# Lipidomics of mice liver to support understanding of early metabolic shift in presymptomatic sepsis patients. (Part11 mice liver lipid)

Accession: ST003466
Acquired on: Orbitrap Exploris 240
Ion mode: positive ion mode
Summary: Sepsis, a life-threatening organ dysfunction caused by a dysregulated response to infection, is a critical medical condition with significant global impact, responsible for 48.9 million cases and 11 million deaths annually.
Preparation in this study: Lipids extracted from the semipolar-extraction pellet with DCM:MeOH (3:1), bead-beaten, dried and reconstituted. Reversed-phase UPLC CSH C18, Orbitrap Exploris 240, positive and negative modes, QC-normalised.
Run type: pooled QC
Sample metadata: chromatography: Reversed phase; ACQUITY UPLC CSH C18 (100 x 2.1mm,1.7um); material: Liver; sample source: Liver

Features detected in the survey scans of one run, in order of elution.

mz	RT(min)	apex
854.577	10.13	4.8e5
922.515	10.13	4.3e5
989.241	10.14	3.3e6
876.570	10.14	2.3e6
1042.297	10.14	2.3e6
1010.250	10.14	8.1e5
799.093	10.14	8.0e5
845.654	10.14	5.8e5
860.523	10.14	5.7e5
1006.526	10.14	5.2e5
389.397	10.14	4.2e5
875.184	10.14	4.0e5
718.538	10.15	4.8e6
938.538	10.15	1.2e6
968.215	10.15	1.0e6
227.450	10.15	3.7e5
1005.168	10.16	2.1e6
1040.301	10.16	2.1e6
991.188	10.16	1.1e6
1027.284	10.17	1.9e6
1043.300	10.17	1.2e6
990.186	10.17	8.1e5
1000.262	10.17	5.4e5
1026.281	10.19	1.7e6
658.540	10.20	3.5e6
989.185	10.20	6.2e5
844.652	10.20	6.2e5
700.588	10.21	4.3e5
1400.076	10.21	3.4e5
608.525	10.22	3.8e6
679.471	10.22	2.0e6
663.496	10.23	2.2e6
636.556	10.23	1.0e6
686.572	10.23	8.8e5
730.227	10.23	4.2e5
629.454	10.24	2.7e6
796.582	10.24	4.8e5
660.548	10.25	4.2e5
1100.266	10.26	4.9e6
1072.233	10.26	3.6e6
613.481	10.26	3.1e6
1086.250	10.26	1.4e6
650.572	10.26	4.5e5
1070.219	10.26	4.3e5
1065.132	10.26	4.0e5
728.230	10.27	9.5e5
1148.304	10.28	3.9e5
282.905	10.28	3.7e5
762.236	10.33	1.1e6
932.203	10.33	4.9e5
858.147	10.34	1.4e6
1132.200	10.34	9.7e5
848.235	10.34	6.7e5
893.212	10.34	5.0e5
931.204	10.34	4.7e5
703.215	10.34	3.6e5
855.149	10.35	3.9e6
1104.171	10.35	3.7e6
1160.232	10.35	1.6e6
1108.168	10.35	1.6e6
816.301	10.35	8.0e5
817.299	10.35	7.1e5
968.299	10.35	5.8e5
802.163	10.35	5.6e5
802.284	10.36	2.6e6
803.286	10.36	2.6e6
954.280	10.36	1.9e6
849.236	10.36	6.8e5
841.172	10.37	1.3e6
859.147	10.37	9.0e5
1105.171	10.38	3.6e6
891.283	10.38	2.9e6
857.148	10.38	2.8e6
890.283	10.38	2.8e6
927.251	10.38	2.6e6
1162.232	10.38	2.3e6
982.313	10.38	1.7e6
891.212	10.38	1.0e6
840.173	10.38	1.0e6
801.161	10.38	9.5e5
745.557	10.38	8.6e5
689.512	10.38	8.2e5
803.160	10.38	6.4e5
926.252	10.40	2.8e6
840.217	10.41	4.4e6
1007.286	10.41	2.7e6
787.530	10.41	1.5e6
308.026	10.42	2.4e6
684.556	10.42	1.5e6
283.030	10.42	1.0e6
299.062	10.44	5.1e6
285.010	10.44	3.5e6
1039.315	10.44	2.6e6
860.235	10.44	2.6e6
861.236	10.44	2.6e6
429.089	10.44	2.5e6
225.043	10.44	2.0e6
1014.304	10.44	1.7e6
718.575	10.44	1.0e6
744.553	10.45	3.2e6
1024.304	10.45	3.1e6
371.101	10.45	2.7e6
249.576	10.45	2.0e6
852.507	10.45	1.8e6
999.503	10.45	1.7e6
842.646	10.45	1.6e6
415.037	10.45	1.5e6
839.172	10.45	1.5e6
250.325	10.45	1.3e6
822.191	10.45	1.2e6
227.022	10.45	9.8e5
268.978	10.46	4.1e6
999.114	10.46	3.6e6
1025.301	10.46	3.6e6
806.505	10.46	2.5e6
1002.423	10.46	2.2e6
774.601	10.46	2.1e6
983.265	10.46	2.1e6
445.120	10.46	2.0e6
999.076	10.46	1.8e6
1050.301	10.46	1.3e6
250.068	10.46	1.3e6
249.826	10.47	1.9e6
1013.306	10.47	1.8e6
627.534	10.47	1.7e6
227.450	10.47	1.5e6
341.018	10.47	1.1e6
223.064	10.47	9.8e5
665.460	10.48	3.1e6
841.643	10.48	2.7e6
772.566	10.48	2.2e6
281.051	10.48	1.3e6
788.029	10.48	1.2e6
874.487	10.48	1.1e6
248.059	10.48	9.8e5
266.999	10.48	9.1e5
1001.425	10.49	4.3e6
999.464	10.49	2.8e6
1012.305	10.49	1.7e6
250.076	10.49	1.3e6
300.062	10.50	1.7e6
361.026	10.50	1.2e6
1015.303	10.50	1.0e6
203.086	10.51	4.7e6
1023.215	10.51	2.4e6
812.517	10.51	1.5e6
723.531	10.52	4.0e6
764.574	10.52	3.8e6
360.029	10.52	1.8e6
1049.200	10.52	1.4e6
1061.348	10.52	1.2e6
809.586	10.52	1.0e6
929.249	10.52	9.4e5
630.458	10.52	8.6e5
857.147	10.52	8.5e5
750.558	10.53	2.2e6
706.496	10.54	2.2e6
224.128	10.54	1.0e6
685.435	10.55	3.9e6
702.213	10.55	9.0e5
796.622	10.56	8.3e5
1398.993	10.56	6.9e5
701.410	10.58	3.3e6
924.270	10.58	1.4e6
1103.266	10.58	8.3e5
982.312	10.58	5.8e5
746.559	10.58	5.6e5
761.239	10.58	5.4e5
694.495	10.58	5.4e5
1195.221	10.59	4.9e5
629.195	10.59	3.7e5
816.550	10.60	4.8e5
1101.266	10.61	1.4e6
956.280	10.62	5.6e5
797.580	10.62	3.5e5
759.571	10.62	3.5e5
1108.168	10.63	4.5e5
950.201	10.65	6.5e5
949.199	10.65	6.5e5
821.626	10.65	4.3e5
952.198	10.65	4.0e5
541.539	10.65	3.8e5
684.203	10.65	3.6e5
1012.262	10.68	3.0e6
1040.306	10.68	1.2e6
1042.300	10.68	1.1e6
540.535	10.68	6.8e5
1010.252	10.68	5.8e5
1007.167	10.68	3.5e5
951.199	10.71	6.1e5
790.611	10.71	4.1e5
824.616	10.76	9.1e5
862.631	10.81	3.4e5
1041.332	10.82	6.9e5
608.525	10.82	5.8e5
866.249	10.83	6.2e5
617.514	10.85	8.2e5
690.603	10.85	5.8e5
613.481	10.85	4.8e5
822.636	10.85	4.5e5
